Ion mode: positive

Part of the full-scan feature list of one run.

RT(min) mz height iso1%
7.69 790.559 8.7e3 -
7.69 207.173 8.5e3 -
7.69 193.158 8.4e3 -
7.69 179.142 7.7e3 -
7.69 149.132 7.6e3 -
7.69 360.220 7.6e3 -
7.69 338.341 7.0e3 -
7.69 575.503 5.5e3 -
7.69 797.622 5.3e3 -
7.69 119.084 5.1e3 -
7.69 599.501 5.1e3 47
7.69 181.159 4.7e3 -
7.69 816.577 4.6e3 -
7.69 565.312 4.6e3 -
7.69 719.576 4.6e3 -
7.69 105.069 4.6e3 -
7.69 165.126 4.6e3 -
7.69 721.469 4.4e3 -
7.69 543.477 4.3e3 -
7.69 745.479 4.3e3 -
7.69 109.101 4.2e3 -
7.69 668.496 4.0e3 -
7.69 465.234 4.0e3 -
7.69 614.453 3.9e3 -
7.69 780.832 3.9e3 -
7.69 898.550 3.9e3 -
7.69 334.166 3.9e3 -
7.69 321.225 3.7e3 -
7.69 550.430 3.5e3 -
7.69 335.165 2.4e4 20
7.69 729.578 1.1e4 -
7.69 707.373 1.1e4 -
7.69 344.242 9.6e3 34
7.69 341.161 7.4e3 -
7.69 582.369 7.3e3 -
7.69 583.321 7.2e3 34
7.69 320.197 5.9e3 -
7.69 700.519 5.5e3 -
7.69 383.277 5.0e3 -
7.69 326.212 4.9e3 -
7.69 135.119 4.8e3 -
7.69 362.243 4.3e3 -
7.69 797.512 4.2e3 -
7.69 461.191 4.1e3 -
7.69 709.366 4.0e3 -
7.69 421.264 3.8e3 -
7.69 473.145 3.6e3 -
7.70 713.447 5.8e3 -
7.70 629.548 5.6e3 -
7.70 424.485 5.5e3 -
7.70 218.151 4.5e3 -
7.70 623.315 1.2e4 -
7.70 364.257 4.2e3 -
7.71 359.239 5.4e3 -
7.71 236.073 4.6e3 -
7.72 494.316 9.0e3 -
7.72 713.444 4.9e3 48
7.72 199.188 1.0e4 -
7.73 624.319 3.8e3 -
7.74 236.070 4.8e3 -
7.75 197.172 2.5e4 -
7.76 400.300 4.7e3 -
7.76 220.023 3.7e3 -
7.77 883.499 4.0e3 -
7.77 723.506 6.4e3 -
7.78 359.238 5.4e3 -
7.78 445.332 5.0e3 -
7.78 383.277 5.0e3 -
7.78 280.095 4.7e3 -
7.78 893.555 7.7e3 -
7.78 554.317 3.9e3 -
7.79 210.127 8.5e3 -
7.79 492.345 5.2e3 -
7.79 895.565 4.8e3 -
7.79 369.342 4.2e3 -
7.79 460.271 3.6e3 -
7.80 236.070 5.3e3 -
7.80 883.507 4.7e3 -
7.80 538.482 3.8e3 -
7.80 256.263 3.8e3 -
7.80 560.406 3.7e3 55
7.80 574.383 2.0e4 27
7.80 742.557 8.6e3 44
7.80 865.521 4.4e3 -
7.81 427.304 7.4e3 -
7.81 104.106 3.9e3 -
7.81 190.107 3.6e3 -
7.81 375.226 1.4e4 26
7.81 438.503 1.0e4 30
7.81 229.142 7.8e3 -
7.81 387.182 6.8e3 26
7.81 709.495 5.0e3 32
7.81 883.496 4.9e3 -
7.81 894.558 3.6e3 -
7.81 629.552 3.5e3 -
7.82 540.447 6.4e3 33
7.82 339.288 1.3e4 22
7.82 165.989 1.1e4 -
7.82 357.298 7.7e3 -
7.83 379.281 5.0e3 -
7.83 558.352 1.2e4 -
7.84 578.417 8.9e3 25
7.84 718.571 6.5e3 -
7.84 496.419 5.8e3 -
7.84 994.709 4.9e3 -
7.84 280.098 4.6e3 -
7.84 600.400 4.0e3 -
7.84 345.207 5.6e3 27
7.84 400.303 5.3e3 -
7.84 501.375 4.5e3 51
7.85 351.225 1.4e4 17
7.85 289.250 1.1e4 23
7.85 833.580 6.4e3 -
7.85 354.289 6.0e3 -
7.85 366.187 4.5e3 -
7.85 351.229 1.2e4 -
7.85 559.375 3.6e3 -
7.86 794.590 1.1e4 -
7.86 457.350 6.5e3 31
7.86 358.275 5.0e3 -
7.87 371.100 9.0e3 -
7.87 355.069 7.7e3 40
7.87 626.398 4.9e3 -
7.87 707.588 4.0e3 -
7.87 91.505 1.8e4 -
7.87 559.130 1.4e4 46
7.87 774.539 8.5e3 -
7.87 882.491 6.8e3 -
7.87 248.055 3.7e3 -
7.88 100.956 7.7e3 -
7.88 895.576 4.6e3 -
7.88 99.513 1.3e4 -
7.88 334.307 6.1e3 23
7.88 167.987 4.9e3 -
7.88 91.008 3.8e3 -
7.89 162.103 4.0e3 -
7.90 98.961 1.9e4 -
7.90 217.104 7.9e3 -
7.90 69.994 5.0e3 -
7.90 825.479 4.7e3 -
7.90 354.284 7.0e3 -
7.90 833.581 6.5e3 -
7.90 236.073 6.4e3 -
7.90 865.527 4.5e3 -
7.90 895.563 4.2e3 -
7.91 229.139 8.4e3 -
7.91 143.959 1.1e4 -
7.91 796.513 6.9e3 -
7.91 142.988 6.1e3 -
7.91 166.105 5.8e3 -
7.91 163.098 3.9e3 -
7.92 413.270 8.0e3 -
7.92 882.489 6.8e3 68
7.92 406.264 6.4e3 -
7.92 452.517 5.3e3 -
7.92 220.026 3.8e3 -
7.92 718.546 7.0e3 -
7.92 150.102 4.5e3 -
7.92 247.167 4.3e3 -
7.93 533.386 1.5e4 -
7.93 665.465 9.4e3 -
7.93 428.335 8.0e3 -
7.93 742.559 6.7e3 -
7.93 536.373 6.1e3 -
7.93 568.566 5.3e3 -
7.93 383.279 5.2e3 -
7.93 229.142 8.9e3 -
7.93 186.981 6.6e3 -
7.93 865.517 4.4e3 -
7.94 328.320 9.3e3 -
7.94 489.360 8.9e3 22
7.94 100.510 5.0e3 -
7.94 721.590 3.9e3 -
7.94 145.954 4.5e3 -
7.94 189.113 3.8e3 -
7.96 364.264 3.8e3 -
7.96 667.558 6.2e3 48
7.96 882.490 6.1e3 -
7.97 140.996 1.5e4 -
7.97 472.362 6.8e3 -
7.97 769.577 3.9e3 -
7.98 184.985 1.7e4 -
7.98 538.334 1.1e4 -
7.98 329.271 4.9e3 -
7.99 770.608 4.7e3 -
7.99 718.557 7.7e3 -
7.99 872.536 4.4e3 -
8.00 677.548 6.2e3 -
8.00 995.717 4.0e3 -
8.00 790.622 7.3e3 -
8.00 796.589 6.7e3 -
8.00 721.582 4.2e3 -
8.01 284.297 2.4e4 -
8.01 332.332 1.7e4 -
8.01 256.264 1.3e4 -
8.01 393.213 1.1e4 -
8.01 241.883 1.0e4 -
8.01 310.309 8.5e3 -
8.01 389.199 1.6e4 -
8.01 377.242 1.5e4 22
8.01 391.193 6.5e3 -
8.01 387.198 4.3e3 -
8.01 282.281 4.2e3 -
8.01 218.148 3.6e3 -
8.02 542.357 1.1e4 26
8.02 496.376 9.0e3 -
8.02 627.535 5.9e3 -
8.02 518.354 4.8e3 30
8.02 744.565 1.9e4 -
8.02 720.584 7.8e3 -
8.02 466.535 4.7e3 36
8.02 422.299 4.7e3 -
8.02 773.615 4.5e3 -
8.03 731.599 5.0e3 -
8.03 422.304 4.7e3 -
8.03 282.277 3.6e3 -
8.03 540.534 2.1e4 37
8.03 229.139 8.5e3 -
8.03 445.334 5.3e3 -
8.03 471.328 4.9e3 -
8.03 719.578 4.3e3 -
8.03 890.524 3.8e3 -
8.04 560.407 8.9e3 41
8.04 538.424 1.2e4 31
8.04 229.142 8.9e3 -
8.04 111.020 5.7e3 -
8.05 718.545 8.2e3 -
8.05 735.583 8.1e3 -
8.05 354.285 7.4e3 -
8.06 330.282 5.4e3 -
8.06 731.599 4.7e3 -
8.07 773.622 3.9e3 -
8.08 995.717 4.7e3 -
8.08 236.070 7.1e3 -
8.08 364.260 4.5e3 -
8.08 564.436 4.3e3 -
8.09 372.293 2.5e4 23
8.09 774.546 8.7e3 -
8.09 889.524 8.5e3 -
8.09 821.526 5.4e3 -
8.09 699.529 5.3e3 -
8.09 599.499 4.0e3 -
8.09 356.188 3.8e3 -
8.09 586.420 3.6e3 -
8.09 393.223 6.2e3 -
8.09 630.618 3.6e3 54
8.10 994.713 7.4e3 -
8.10 770.498 7.3e3 -
8.10 795.590 3.8e3 -
8.10 393.216 5.3e3 28
8.11 236.073 7.0e3 -
8.12 229.139 6.5e3 -
8.13 774.539 1.0e4 -
8.13 546.392 8.3e3 30
8.13 339.288 7.1e3 22
8.13 354.288 6.5e3 -
8.13 220.026 5.5e3 -
8.13 342.244 4.9e3 -
8.13 568.372 3.8e3 37
8.14 740.529 2.5e4 69
8.14 872.535 1.7e4 39
8.14 339.182 1.6e4 19
8.14 820.521 1.5e4 36
8.14 790.558 1.0e4 -
8.14 771.498 8.1e3 -
8.14 283.265 7.4e3 -
8.14 599.505 5.3e3 37
8.14 898.550 5.0e3 40
8.14 305.156 4.6e3 -
8.14 342.249 4.6e3 -
8.14 362.241 3.7e3 -
8.14 860.614 3.6e3 -
8.14 738.525 3.6e3 -
8.14 625.392 2.4e4 33
8.14 808.873 2.2e4 7
8.14 725.830 2.2e4 10
8.14 856.579 2.2e4 37
8.14 792.563 1.6e4 55
8.14 413.266 1.6e4 25
8.14 681.578 1.6e4 43
8.14 750.535 1.4e4 47
8.14 854.566 1.4e4 37
8.14 876.568 1.3e4 41
8.14 783.212 1.2e4 11
8.14 745.478 1.0e4 -
8.14 764.545 9.9e3 38
8.14 780.832 9.9e3 -
8.14 301.075 9.9e3 20
8.14 848.539 8.8e3 26
8.14 247.241 8.2e3 -
8.14 840.584 6.7e3 30
8.14 846.534 6.4e3 30
8.14 667.484 5.3e3 -
8.14 722.504 4.6e3 -
8.14 822.636 4.1e3 -
8.14 327.225 4.0e3 -
8.14 747.483 3.9e3 -
8.15 380.209 2.1e4 23
8.15 261.130 7.8e3 -
8.15 378.208 7.7e3 22
8.15 878.581 6.8e3 -
8.15 668.490 4.2e3 -
8.15 651.564 1.0e4 38
8.15 818.597 8.0e3 27
8.15 713.442 7.0e3 -
8.15 721.470 5.1e3 -
8.16 349.183 4.5e3 -
8.17 158.154 4.5e3 -
8.17 337.106 3.5e3 -
8.18 220.023 5.4e3 -
8.18 218.151 3.8e3 -
8.18 425.214 8.8e3 -
8.19 719.626 6.1e3 -
8.19 516.392 3.8e3 -
8.19 196.314 7.5e3 -
8.19 365.301 4.2e3 -
8.19 248.055 4.1e3 -
8.20 229.142 8.5e3 -
8.20 217.107 6.8e3 -
8.21 194.153 1.9e4 -
8.21 357.137 8.8e3 -
8.22 400.305 4.1e3 -
8.22 445.335 4.5e3 -
8.22 365.198 4.5e3 -
8.23 473.300 1.4e4 24
8.23 383.204 1.2e4 -
8.23 451.316 1.2e4 24
8.23 494.565 1.0e4 34
8.23 774.545 4.7e3 -
8.23 421.233 3.7e3 -
8.23 291.265 3.6e3 -
8.23 354.284 8.6e3 -
8.24 236.070 7.8e3 -
8.24 792.584 7.5e3 -
8.24 835.601 3.8e3 -
8.25 399.250 3.7e3 -
8.25 280.098 4.2e3 -
8.26 428.334 5.6e3 -
8.27 217.104 8.4e3 -
8.28 774.608 4.6e3 -
8.28 229.139 9.1e3 -
8.28 343.287 5.8e3 -
8.29 229.142 9.6e3 -
8.29 319.298 5.5e3 -
8.29 516.383 4.2e3 -
8.29 677.552 3.8e3 -
8.29 136.021 7.4e3 -
8.29 236.073 6.9e3 -
8.29 610.576 6.7e3 38
8.29 636.592 5.9e3 37
8.30 359.239 8.6e3 -
8.30 261.130 7.7e3 -
8.30 406.265 6.9e3 -
8.30 247.167 4.7e3 -
8.30 165.112 3.8e3 -
8.32 472.364 5.9e3 -
8.33 735.569 4.3e3 -
8.34 372.293 1.8e4 25
8.34 220.026 5.2e3 -
8.34 516.384 3.5e3 -
8.35 236.073 7.2e3 -
8.35 158.153 3.6e3 -
8.35 280.098 3.5e3 -
8.36 229.139 9.9e3 -
8.36 149.082 5.9e3 -
8.37 341.305 9.8e3 24
8.37 312.090 6.2e3 20
8.37 792.582 3.9e3 -
8.37 301.077 3.9e3 -
8.37 744.572 6.4e3 -
8.37 248.055 4.4e3 -
8.39 832.586 4.9e3 40
8.39 220.023 5.6e3 14
8.40 538.342 5.9e3 -
8.40 730.523 3.9e3 -
8.41 261.130 8.1e3 -
8.41 685.434 7.8e3 -
8.41 220.026 5.2e3 -
8.41 702.543 3.6e3 -
8.42 261.133 7.9e3 -
8.42 523.598 4.8e3 -
8.42 248.059 4.0e3 -
8.43 708.502 1.3e4 -
8.43 247.167 4.7e3 17
8.43 820.611 3.5e3 53
8.43 522.597 1.3e4 -
8.44 663.453 1.7e4 -
8.45 709.506 5.4e3 -
8.45 776.583 5.0e3 -
8.45 248.055 4.7e3 -
8.45 686.441 3.6e3 -
8.46 737.514 6.1e3 46
8.47 733.556 1.9e4 -
8.48 693.490 9.6e3 37
8.48 727.578 4.8e3 -
8.48 137.107 3.9e3 -
8.48 688.534 1.7e4 48
8.50 768.580 3.6e3 -
8.50 644.509 2.1e4 38
8.50 649.463 1.6e4 35
